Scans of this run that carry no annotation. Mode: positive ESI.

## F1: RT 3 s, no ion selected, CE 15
89.0599/100
133.0858/94
365.1358/83
337.1046/55
177.1124/46
283.2630/36
105.0701/32
196.1442/30
87.0442/27
186.0578/26
106.0654/25
701.4926/25
311.2937/21
679.5118/21
227.2005/20
366.1384/19
927.6631/19
309.2787/17

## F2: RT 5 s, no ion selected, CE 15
89.0599/100
133.0859/97
365.1353/92
337.1050/55
177.1121/45
283.2634/41
311.2936/33
105.0700/30
196.1448/29
679.5108/27
186.0581/25
87.0444/24
106.0655/24
701.4933/22
927.6624/19
309.2781/19
227.2002/18
366.1380/18

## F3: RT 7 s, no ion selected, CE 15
133.0861/100
89.0599/94
365.1360/91
337.1039/57
177.1118/46
283.2635/38
105.0701/33
196.1443/31
106.0653/28
87.0444/26
311.2942/25
186.0581/24
679.5106/23
701.4929/23
366.1389/22
227.2005/19
927.6606/17
309.2790/17

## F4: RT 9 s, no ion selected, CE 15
89.0600/100
133.0860/87
365.1354/84
337.1043/48
177.1122/41
283.2629/35
105.0699/34
311.2942/29
196.1443/26
186.0583/25
701.4930/24
87.0440/24
679.5115/23
106.0653/22
309.2788/20
927.6594/18
227.2005/18
221.1381/16

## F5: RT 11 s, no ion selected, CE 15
89.0599/100
133.0861/87
365.1358/76
337.1038/49
177.1123/41
283.2628/33
105.0699/29
106.0653/27
196.1445/27
311.2943/25
679.5127/25
186.0578/24
309.2786/20
701.4933/19
87.0443/19
927.6628/17
227.2000/16
332.3312/15

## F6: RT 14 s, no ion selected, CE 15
89.0599/100
133.0860/93
365.1355/81
337.1041/48
177.1120/44
283.2636/38
311.2944/32
105.0699/32
196.1443/29
186.0580/26
679.5129/25
87.0445/22
701.4938/22
366.1401/19
106.0652/19
227.2010/18
927.6603/17
309.2787/16

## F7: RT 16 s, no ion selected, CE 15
89.0597/100
133.0859/94
365.1356/83
337.1039/56
177.1121/47
283.2627/37
196.1445/31
311.2943/30
105.0701/28
701.4929/25
679.5104/25
106.0655/24
87.0442/23
927.6611/22
366.1395/20
227.2003/19
186.0580/18
221.1384/18

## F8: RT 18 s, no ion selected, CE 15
89.0599/100
133.0860/98
365.1364/83
337.1049/56
177.1119/44
283.2625/35
311.2943/31
105.0701/30
196.1443/28
87.0444/27
106.0656/26
186.0579/24
679.5135/23
701.4927/21
309.2794/20
221.1378/19
927.6617/18
366.1389/18

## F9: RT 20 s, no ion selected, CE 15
89.0598/100
133.0861/93
365.1353/79
337.1045/54
177.1119/43
283.2635/39
105.0697/29
186.0582/27
196.1446/25
106.0651/24
87.0443/24
311.2939/24
701.4930/21
227.2002/19
221.1386/19
679.5096/18
309.2787/18
131.0701/15

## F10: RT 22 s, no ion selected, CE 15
89.0598/100
133.0862/96
365.1355/83
337.1046/55
177.1120/41
283.2628/34
105.0700/30
196.1446/29
311.2941/26
679.5102/24
87.0440/22
701.4948/19
186.0582/19
106.0649/18
221.1380/16
117.0909/15
309.2789/15
927.6603/15

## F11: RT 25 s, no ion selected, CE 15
133.0862/100
89.0598/98
365.1357/71
337.1044/49
177.1121/42
283.2629/34
311.2940/28
105.0702/28
87.0443/27
196.1445/25
679.5134/24
701.4929/20
186.0581/19
309.2787/19
106.0652/18
221.1383/18
927.6607/16
227.2001/15

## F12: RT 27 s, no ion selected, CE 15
89.0599/100
133.0860/91
365.1357/68
337.1047/49
177.1123/44
283.2632/39
105.0702/29
196.1442/28
311.2948/27
679.5110/25
701.4935/22
87.0444/20
106.0654/20
309.2785/20
186.0578/19
927.6609/17
221.1381/17
227.2007/16

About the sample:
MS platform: Waters SYNAPT G2-S
